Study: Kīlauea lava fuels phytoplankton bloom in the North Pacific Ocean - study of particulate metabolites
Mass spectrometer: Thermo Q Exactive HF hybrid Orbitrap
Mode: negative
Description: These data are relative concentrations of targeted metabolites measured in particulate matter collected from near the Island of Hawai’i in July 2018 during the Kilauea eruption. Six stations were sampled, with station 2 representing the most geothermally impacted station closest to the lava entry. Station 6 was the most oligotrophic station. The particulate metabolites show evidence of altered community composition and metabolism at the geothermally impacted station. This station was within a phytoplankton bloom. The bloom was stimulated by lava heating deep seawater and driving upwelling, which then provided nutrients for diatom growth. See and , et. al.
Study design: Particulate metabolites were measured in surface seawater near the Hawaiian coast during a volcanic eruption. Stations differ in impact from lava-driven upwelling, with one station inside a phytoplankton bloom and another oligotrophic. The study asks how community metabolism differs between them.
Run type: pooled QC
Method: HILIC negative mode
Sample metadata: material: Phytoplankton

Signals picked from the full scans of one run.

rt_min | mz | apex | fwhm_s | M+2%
13.02 | 207.953 | 7.9e4 | 6 | -
13.03 | 73.028 | 2.8e5 | 9 | -
13.03 | 102.027 | 1.0e5 | 7 | -
13.03 | 110.933 | 8.7e4 | 19 | -
13.05 | 350.868 | 1.7e5 | 166 | -
13.06 | 147.029 | 1.3e5 | 19 | -
13.06 | 421.076 | 9.5e4 | 8 | -
13.06 | 228.070 | 7.9e4 | 30 | -
13.06 | 162.976 | 6.3e4 | 6 | -
13.08 | 606.076 | 1.2e5 | 8 | -
13.09 | 60.967 | 1.2e5 | 42 | -
13.11 | 61.027 | 1.8e5 | 13 | -
13.11 | 171.138 | 9.2e4 | 18 | -
13.11 | 84.008 | 8.6e4 | 74 | -
13.11 | 98.024 | 7.7e4 | 22 | -
13.11 | 212.873 | 4.9e4 | 10 | -
13.12 | 323.029 | 1.7e5 | 8 | -
13.12 | 256.236 | 7.7e4 | 9 | -
13.14 | 157.997 | 4.7e4 | 6 | -
13.17 | 60.974 | 1.0e5 | 40 | -
13.17 | 129.055 | 6.0e4 | 16 | -
13.18 | 214.080 | 2.0e5 | 48 | -
13.18 | 103.988 | 1.2e5 | 26 | -
13.18 | 167.997 | 1.0e5 | 7 | -
13.18 | 64.000 | 8.7e4 | 6 | -
13.18 | 87.008 | 8.5e4 | 26 | -
13.18 | 311.897 | 7.4e4 | 30 | -
13.18 | 207.953 | 7.2e4 | 9 | -
13.20 | 61.036 | 1.4e5 | 25 | -
13.21 | 145.013 | 2.9e5 | 7 | -
13.21 | 61.027 | 1.7e5 | 21 | -
13.21 | 227.699 | 1.2e5 | 16 | -
13.21 | 94.963 | 5.7e4 | 5 | -
13.21 | 210.995 | 5.5e4 | 7 | -
13.23 | 60.979 | 1.1e5 | 29 | -
13.25 | 60.869 | 2.9e5 | 7 | -
13.25 | 101.023 | 2.2e5 | 9 | -
13.25 | 194.906 | 1.1e5 | 70 | -
13.25 | 276.989 | 1.0e5 | 8 | -
13.25 | 130.983 | 8.4e4 | 74 | -
13.26 | 60.957 | 1.5e5 | 6 | -
13.26 | 140.965 | 1.1e5 | 78 | -
13.26 | 161.045 | 9.1e4 | 10 | -
13.26 | 227.696 | 8.5e4 | 6 | -
13.26 | 270.066 | 7.2e4 | 27 | -
13.26 | 136.979 | 5.6e4 | 11 | -
13.28 | 179.056 | 2.4e5 | 9 | -
13.28 | 170.996 | 8.2e4 | 12 | -
13.28 | 89.023 | 6.5e4 | 8 | -
13.28 | 210.938 | 5.6e4 | 11 | -
13.29 | 154.947 | 7.1e4 | 20 | -
13.31 | 60.869 | 3.4e5 | 8 | -
13.31 | 104.985 | 1.2e5 | 116 | -
13.31 | 94.963 | 8.6e4 | 15 | -
13.32 | 146.045 | 5.9e4 | 7 | -
13.34 | 255.233 | 3.5e5 | 200 | -
13.34 | 107.035 | 2.5e5 | 7 | -
13.34 | 109.040 | 2.1e5 | 6 | -
13.34 | 60.947 | 1.8e5 | 44 | -
13.35 | 61.036 | 1.4e5 | 12 | -
13.35 | 157.000 | 7.5e4 | 22 | -
13.37 | 185.003 | 7.2e4 | 7 | -
13.38 | 223.798 | 6.5e4 | 20 | -
13.40 | 61.017 | 1.0e5 | 23 | -
13.40 | 122.951 | 5.9e4 | 12 | -
13.40 | 172.976 | 5.6e4 | 8 | -
13.41 | 208.941 | 8.3e4 | 12 | -
13.41 | 157.012 | 7.8e4 | 9 | -
13.41 | 89.023 | 7.4e4 | 5 | -
13.43 | 230.955 | 5.9e4 | 23 | -
13.44 | 61.036 | 1.3e5 | 7 | -
13.44 | 218.970 | 7.9e4 | 5 | -
13.46 | 61.027 | 1.7e5 | 19 | -
13.48 | 171.139 | 5.8e4 | 6 | -
13.49 | 348.881 | 7.9e4 | 8 | -
13.49 | 176.956 | 7.8e4 | 42 | -
13.49 | 129.091 | 7.8e4 | 15 | -
13.51 | 110.933 | 7.4e4 | 7 | -
13.52 | 212.834 | 8.3e4 | 17 | -
13.52 | 312.897 | 8.0e4 | 10 | -
13.55 | 116.928 | 3.0e5 | 200 | -
13.55 | 60.974 | 1.2e5 | 13 | -
13.55 | 149.962 | 1.1e5 | 53 | -
13.55 | 207.953 | 6.2e4 | 6 | -
13.55 | 211.282 | 5.4e4 | 5 | -
13.57 | 215.074 | 2.8e5 | 180 | -
13.57 | 60.967 | 9.3e4 | 5 | -
13.57 | 98.024 | 6.5e4 | 17 | -
13.58 | 138.019 | 1.0e5 | 40 | -
13.60 | 121.028 | 2.5e5 | 10 | -
13.60 | 310.898 | 9.3e4 | 24 | -
13.60 | 154.947 | 8.4e4 | 16 | -
13.60 | 61.017 | 8.2e4 | 9 | -
13.61 | 61.027 | 1.7e5 | 25 | -
13.61 | 103.998 | 7.3e4 | 5 | -
13.61 | 208.950 | 7.1e4 | 17 | -
13.63 | 61.004 | 1.2e5 | 22 | -
13.64 | 193.973 | 8.2e4 | 7 | -
13.66 | 205.159 | 2.4e5 | 183 | -
13.66 | 311.898 | 1.1e5 | 19 | -
13.66 | 157.997 | 7.0e4 | 27 | -
13.67 | 133.017 | 6.4e4 | 18 | -
13.71 | 214.080 | 2.2e5 | 45 | -
13.71 | 61.009 | 7.6e4 | 8 | -
13.71 | 148.112 | 7.0e4 | 5 | -
13.71 | 151.951 | 5.9e4 | 22 | -
13.72 | 160.979 | 2.0e5 | 147 | -
13.72 | 64.000 | 1.0e5 | 18 | -
13.72 | 60.973 | 8.8e4 | 13 | -
13.74 | 213.074 | 2.4e5 | 9 | -
13.74 | 118.965 | 9.7e4 | 135 | -
13.74 | 130.983 | 8.7e4 | 11 | -
13.74 | 228.070 | 7.4e4 | 41 | -
13.75 | 191.975 | 2.3e5 | 120 | -
13.75 | 61.027 | 1.6e5 | 12 | -
13.75 | 141.001 | 1.4e5 | 51 | -
13.77 | 94.963 | 8.1e4 | 24 | -
13.77 | 89.023 | 7.7e4 | 19 | -
13.77 | 103.039 | 6.6e4 | 28 | -
13.78 | 103.003 | 3.0e5 | 6 | -
13.78 | 192.972 | 2.1e5 | 125 | -
13.78 | 270.066 | 8.5e4 | 22 | -
13.78 | 115.003 | 8.4e4 | 22 | -
13.80 | 135.982 | 9.1e4 | 37 | -
13.80 | 560.877 | 8.5e4 | 31 | -
13.80 | 175.031 | 5.4e4 | 7 | -
13.83 | 129.091 | 7.2e4 | 22 | -
13.83 | 157.012 | 7.0e4 | 17 | -
13.84 | 60.957 | 2.0e5 | 14 | -
13.84 | 61.010 | 1.1e5 | 8 | -
13.86 | 171.138 | 6.8e4 | 16 | -
13.86 | 146.045 | 6.3e4 | 31 | -
13.87 | 61.017 | 1.4e5 | 12 | -
13.87 | 61.009 | 1.2e5 | 41 | -
13.87 | 311.399 | 9.2e4 | 15 | -
13.89 | 174.941 | 9.7e4 | 99 | -
13.89 | 148.112 | 6.3e4 | 9 | -
13.90 | 143.107 | 1.8e5 | 162 | -
13.90 | 60.967 | 1.5e5 | 14 | -
13.90 | 133.017 | 6.8e4 | 17 | -
13.90 | 223.798 | 6.1e4 | 6 | -
13.92 | 60.974 | 9.7e4 | 11 | -
13.94 | 107.035 | 2.5e5 | 5 | -
13.94 | 61.036 | 1.4e5 | 40 | -
13.94 | 132.056 | 1.1e5 | 7 | -
13.94 | 150.959 | 1.0e5 | 32 | -
13.94 | 91.029 | 8.0e4 | 11 | -
13.98 | 114.935 | 3.3e5 | 6 | -
13.98 | 198.968 | 7.9e4 | 8 | -
14.00 | 140.918 | 5.6e4 | 12 | -
14.00 | 284.268 | 5.2e4 | 17 | -
14.03 | 206.952 | 2.3e5 | 103 | -
14.03 | 60.957 | 1.7e5 | 12 | -
14.03 | 311.897 | 1.1e5 | 21 | -
14.03 | 270.066 | 6.9e4 | 6 | -
14.06 | 60.974 | 1.0e5 | 14 | -
14.06 | 312.897 | 8.9e4 | 7 | -
14.06 | 84.008 | 7.5e4 | 23 | -
14.07 | 256.236 | 7.1e4 | 19 | -
14.09 | 60.869 | 3.2e5 | 12 | -
14.09 | 61.004 | 1.2e5 | 12 | -
14.09 | 170.996 | 5.5e4 | 7 | -
14.10 | 208.950 | 1.1e5 | 25 | -
14.10 | 165.019 | 8.7e4 | 18 | -
14.10 | 283.630 | 7.7e4 | 184 | -
14.10 | 250.963 | 6.9e4 | 10 | -
14.12 | 60.979 | 8.5e4 | 12 | -
14.12 | 157.000 | 5.2e4 | 7 | -
14.16 | 311.399 | 7.2e4 | 13 | -
14.16 | 270.066 | 6.4e4 | 6 | -
14.16 | 161.979 | 5.7e4 | 14 | -
14.20 | 166.927 | 7.7e4 | 8 | -
14.21 | 61.027 | 1.7e5 | 21 | -
14.21 | 94.963 | 7.2e4 | 12 | -
14.21 | 193.973 | 6.7e4 | 15 | -
14.21 | 207.953 | 6.5e4 | 14 | -
14.23 | 176.956 | 9.0e4 | 6 | -
14.23 | 283.637 | 8.8e4 | 159 | -
14.23 | 109.040 | 7.9e4 | 6 | -
14.23 | 154.947 | 7.2e4 | 8 | -
14.24 | 60.967 | 1.4e5 | 9 | -
14.24 | 212.834 | 8.7e4 | 46 | -
14.26 | 223.046 | 1.9e5 | 8 | -
14.26 | 117.018 | 8.1e4 | 16 | -
14.26 | 112.984 | 6.8e4 | 9 | -
14.27 | 213.074 | 2.5e5 | 5 | -
14.27 | 130.983 | 6.9e4 | 12 | -
14.27 | 138.019 | 6.8e4 | 6 | -
14.27 | 157.997 | 5.4e4 | 8 | -
14.29 | 133.017 | 6.5e4 | 5 | -
14.30 | 156.000 | 2.3e5 | 130 | -
14.30 | 60.957 | 2.1e5 | 18 | -
14.30 | 210.059 | 1.7e5 | 32 | -
14.30 | 172.976 | 6.6e4 | 6 | -
14.30 | 87.008 | 5.8e4 | 7 | -
14.32 | 129.091 | 9.1e4 | 16 | -
14.32 | 98.024 | 7.5e4 | 8 | -
14.33 | 103.988 | 9.8e4 | 50 | -
14.35 | 60.974 | 1.1e5 | 5 | -
14.35 | 214.833 | 1.1e5 | 7 | -
14.36 | 367.037 | 2.6e5 | 9 | -
14.36 | 149.008 | 1.4e5 | 6 | -
14.38 | 60.869 | 3.5e5 | 11 | -
14.71 | 625.794 | 2.6e5 | 10 | -
14.74 | 214.080 | 3.1e5 | 21 | -
14.77 | 434.816 | 2.9e5 | 19 | -
14.77 | 205.159 | 2.7e5 | 230 | -
14.80 | 96.924 | 2.8e5 | 10 | -
14.80 | 60.957 | 2.4e5 | 33 | -
14.85 | 156.996 | 2.6e5 | 30 | -
14.86 | 96.994 | 2.9e5 | 7 | -
14.89 | 139.006 | 2.5e5 | 11 | -
14.89 | 60.947 | 2.3e5 | 7 | -
14.92 | 254.871 | 2.5e5 | 20 | -
14.94 | 264.899 | 2.4e5 | 6 | -
14.97 | 116.933 | 2.8e5 | 12 | -
14.97 | 227.698 | 2.8e5 | 12 | -
14.97 | 180.912 | 2.2e5 | 20 | -
14.99 | 272.855 | 2.5e5 | 17 | -
15.00 | 115.075 | 3.0e5 | 16 | -
15.00 | 338.831 | 2.5e5 | 25 | -
15.05 | 96.870 | 2.5e5 | 7 | -
15.05 | 352.812 | 1.9e5 | 6 | -
15.05 | 97.047 | 1.7e5 | 7 | -
15.05 | 308.049 | 1.3e5 | 8 | -
15.08 | 258.874 | 1.7e5 | 6 | -
15.08 | 274.888 | 1.4e5 | 17 | -
15.09 | 259.840 | 2.7e5 | 8 | -
15.09 | 196.885 | 1.9e5 | 24 | -
15.09 | 337.834 | 1.8e5 | 21 | -
15.09 | 166.932 | 1.3e5 | 18 | -
15.11 | 98.966 | 2.3e5 | 10 | -
15.11 | 257.878 | 1.6e5 | 18 | -
15.11 | 450.779 | 9.7e4 | 7 | -
15.12 | 91.021 | 2.0e5 | 11 | -
15.16 | 210.908 | 2.6e5 | 70 | -
15.16 | 326.848 | 2.0e5 | 15 | -
15.16 | 60.957 | 1.7e5 | 18 | -
15.16 | 227.697 | 1.6e5 | 27 | -
15.16 | 495.769 | 1.5e5 | 8 | -
15.16 | 212.834 | 1.0e5 | 39 | -
15.17 | 95.979 | 1.5e5 | 108 | -
15.17 | 222.926 | 8.8e4 | 7 | -
15.17 | 443.789 | 8.7e4 | 7 | -
15.17 | 170.883 | 8.0e4 | 16 | -
15.19 | 60.869 | 3.4e5 | 5 | -
15.19 | 133.984 | 1.9e5 | 9 | -
15.19 | 96.714 | 1.9e5 | 6 | -
15.19 | 237.125 | 1.6e5 | 49 | -
15.19 | 87.044 | 1.5e5 | 21 | -
15.20 | 132.867 | 1.5e5 | 37 | -
15.20 | 555.738 | 1.2e5 | 7 | -
15.20 | 227.882 | 9.4e4 | 11 | -
15.22 | 454.776 | 1.4e5 | 5 | -
15.23 | 325.850 | 2.7e5 | 19 | -
15.25 | 97.964 | 2.0e5 | 4 | -
15.25 | 214.832 | 1.3e5 | 27 | -
15.25 | 227.700 | 1.3e5 | 9 | -
15.25 | 134.864 | 1.2e5 | 13 | -
15.27 | 121.043 | 1.4e5 | 14 | -
15.27 | 175.936 | 1.3e5 | 15 | -
15.27 | 385.818 | 1.3e5 | 13 | -
15.27 | 218.944 | 1.2e5 | 10 | -
15.28 | 129.091 | 1.0e5 | 4 | -
15.28 | 149.008 | 6.1e4 | 22 | -
15.30 | 276.866 | 1.0e5 | 16 | -
15.30 | 60.974 | 9.9e4 | 30 | -
15.31 | 252.915 | 2.9e5 | 15 | -
15.31 | 287.850 | 1.3e5 | 10 | -
15.31 | 350.868 | 1.1e5 | 19 | -
15.31 | 156.926 | 9.3e4 | 14 | -
15.33 | 277.865 | 1.0e5 | 12 | -
15.33 | 120.954 | 9.2e4 | 36 | -
15.34 | 109.040 | 3.5e5 | 5 | -
15.37 | 257.877 | 8.5e4 | 13 | -
15.37 | 89.023 | 6.8e4 | 12 | -
15.39 | 210.059 | 2.6e5 | 18 | -
15.40 | 158.008 | 2.7e5 | 210 | -
15.40 | 127.896 | 1.9e5 | 50 | -
15.40 | 156.000 | 1.3e5 | 32 | -
15.40 | 61.017 | 1.3e5 | 7 | -
15.40 | 247.872 | 9.1e4 | 12 | -
15.40 | 256.236 | 6.2e4 | 10 | -
15.42 | 60.978 | 1.2e5 | 9 | -
15.42 | 326.350 | 8.6e4 | 10 | -
15.42 | 94.963 | 7.7e4 | 10 | -
15.43 | 396.803 | 1.4e5 | 11 | -
15.45 | 96.976 | 1.8e5 | 19 | -
15.45 | 61.036 | 1.4e5 | 7 | -
15.45 | 171.138 | 8.8e4 | 10 | -
15.46 | 60.869 | 3.4e5 | 11 | -
15.46 | 107.035 | 3.0e5 | 6 | -
15.46 | 196.928 | 1.6e5 | 55 | -
15.46 | 165.019 | 8.5e4 | 29 | -
15.48 | 145.051 | 1.1e5 | 5 | -
15.49 | 121.028 | 1.7e5 | 32 | -
15.49 | 274.888 | 8.9e4 | 21 | -
15.49 | 174.941 | 7.0e4 | 11 | -
15.51 | 61.003 | 2.0e5 | 7 | -
15.51 | 436.800 | 9.8e4 | 7 | -
15.51 | 150.959 | 6.7e4 | 6 | -
15.53 | 288.849 | 1.3e5 | 9 | -
15.53 | 348.818 | 6.5e4 | 8 | -
15.54 | 213.074 | 2.6e5 | 7 | -
15.54 | 318.827 | 1.3e5 | 30 | -
15.54 | 560.877 | 1.2e5 | 6 | -
15.54 | 276.866 | 1.1e5 | 12 | -
15.54 | 287.850 | 1.0e5 | 12 | -
15.56 | 98.024 | 8.2e4 | 15 | -
15.59 | 61.027 | 2.1e5 | 11 | -
15.59 | 128.967 | 1.4e5 | 19 | -
15.59 | 61.004 | 1.3e5 | 21 | -
15.59 | 258.875 | 7.4e4 | 18 | -
15.60 | 88.987 | 2.3e5 | 16 | -
15.62 | 129.091 | 7.4e4 | 17 | -
15.62 | 457.773 | 4.9e4 | 5 | -
15.65 | 214.081 | 2.4e5 | 42 | -
15.66 | 145.051 | 1.2e5 | 5 | -
15.66 | 212.873 | 5.1e4 | 10 | -
15.68 | 148.112 | 5.9e4 | 10 | -
15.68 | 315.866 | 5.8e4 | 14 | -
15.70 | 61.009 | 1.2e5 | 26 | -
15.70 | 150.959 | 9.2e4 | 10 | -
15.73 | 176.956 | 9.4e4 | 23 | -
15.73 | 256.236 | 7.0e4 | 16 | -
15.73 | 253.922 | 7.0e4 | 13 | -
15.74 | 180.912 | 8.3e4 | 12 | -
15.77 | 60.957 | 1.9e5 | 17 | -
15.77 | 94.956 | 1.6e5 | 43 | -
15.77 | 277.865 | 7.3e4 | 10 | -
15.77 | 121.043 | 5.0e4 | 6 | -
15.79 | 171.138 | 7.7e4 | 17 | -
15.80 | 129.091 | 1.1e5 | 17 | -
15.82 | 166.054 | 3.4e5 | 330 | -
15.83 | 98.966 | 2.3e5 | 65 | -
15.83 | 149.962 | 8.3e4 | 18 | -
15.85 | 316.828 | 1.0e5 | 7 | -
15.85 | 314.830 | 9.0e4 | 31 | -
15.85 | 235.871 | 5.4e4 | 8 | -
15.86 | 160.892 | 2.1e5 | 11 | -
15.86 | 317.828 | 1.1e5 | 25 | -
15.88 | 161.893 | 1.5e5 | 6 | -
15.88 | 320.828 | 1.4e5 | 33 | -
15.88 | 241.870 | 6.0e4 | 8 | -
15.89 | 213.074 | 2.4e5 | 8 | -
15.89 | 249.970 | 1.5e5 | 95 | -
15.89 | 60.974 | 1.2e5 | 31 | -
15.91 | 171.138 | 7.9e4 | 12 | -
15.91 | 218.893 | 5.8e4 | 7 | -
15.93 | 162.893 | 2.8e5 | 15 | -
15.93 | 156.894 | 1.6e5 | 11 | -
15.93 | 158.892 | 1.2e5 | 15 | -
15.93 | 164.895 | 1.1e5 | 11 | -
15.93 | 101.023 | 9.4e4 | 52 | -
15.93 | 174.941 | 7.5e4 | 15 | -
15.94 | 61.004 | 1.1e5 | 20 | -
15.94 | 272.884 | 6.4e4 | 7 | -
15.96 | 125.899 | 2.9e5 | 8 | -
15.96 | 159.893 | 1.9e5 | 14 | -
15.96 | 138.019 | 9.9e4 | 46 | -
15.96 | 135.982 | 7.2e4 | 20 | -
15.97 | 268.899 | 1.0e5 | 34 | -
15.97 | 150.950 | 1.0e5 | 33 | -
15.97 | 87.008 | 7.5e4 | 41 | -
15.99 | 60.974 | 1.1e5 | 6 | -
16.02 | 93.960 | 6.9e4 | 6 | -
16.05 | 60.957 | 1.8e5 | 21 | -
16.05 | 60.967 | 1.5e5 | 7 | -
16.07 | 117.040 | 1.6e5 | 99 | -
16.07 | 227.695 | 1.3e5 | 62 | -
16.08 | 138.937 | 3.0e5 | 17 | -
16.08 | 386.034 | 1.1e5 | 8 | -
16.08 | 61.009 | 1.0e5 | 12 | -
16.08 | 212.834 | 8.8e4 | 34 | -
16.08 | 199.170 | 4.9e4 | 8 | -
16.10 | 214.080 | 2.6e5 | 27 | -
16.10 | 140.982 | 1.7e5 | 9 | -
16.10 | 61.017 | 1.1e5 | 7 | -
16.12 | 192.911 | 7.0e4 | 19 | -
16.12 | 157.012 | 6.9e4 | 10 | -
16.15 | 101.060 | 1.5e5 | 35 | -
16.15 | 270.066 | 8.8e4 | 21 | -
16.18 | 156.000 | 1.6e5 | 22 | -
16.18 | 228.070 | 9.2e4 | 18 | -
16.19 | 109.040 | 2.2e5 | 8 | -
16.19 | 132.056 | 1.9e5 | 7 | -
16.19 | 121.051 | 9.5e4 | 7 | -
16.19 | 283.630 | 8.3e4 | 109 | -
16.19 | 120.954 | 6.4e4 | 12 | -
16.21 | 145.051 | 1.6e5 | 7 | -
16.21 | 61.036 | 9.8e4 | 10 | -
16.21 | 254.919 | 9.3e4 | 37 | -
16.21 | 156.996 | 5.2e4 | 8 | -
16.21 | 196.903 | 4.1e4 | 6 | -
16.22 | 125.899 | 2.7e5 | 17 | -
16.22 | 131.035 | 8.6e4 | 4 | -
16.22 | 165.019 | 7.7e4 | 5 | -
16.22 | 133.017 | 7.1e4 | 15 | -
16.24 | 92.959 | 3.3e5 | 78 | -
16.25 | 213.074 | 2.3e5 | 12 | -
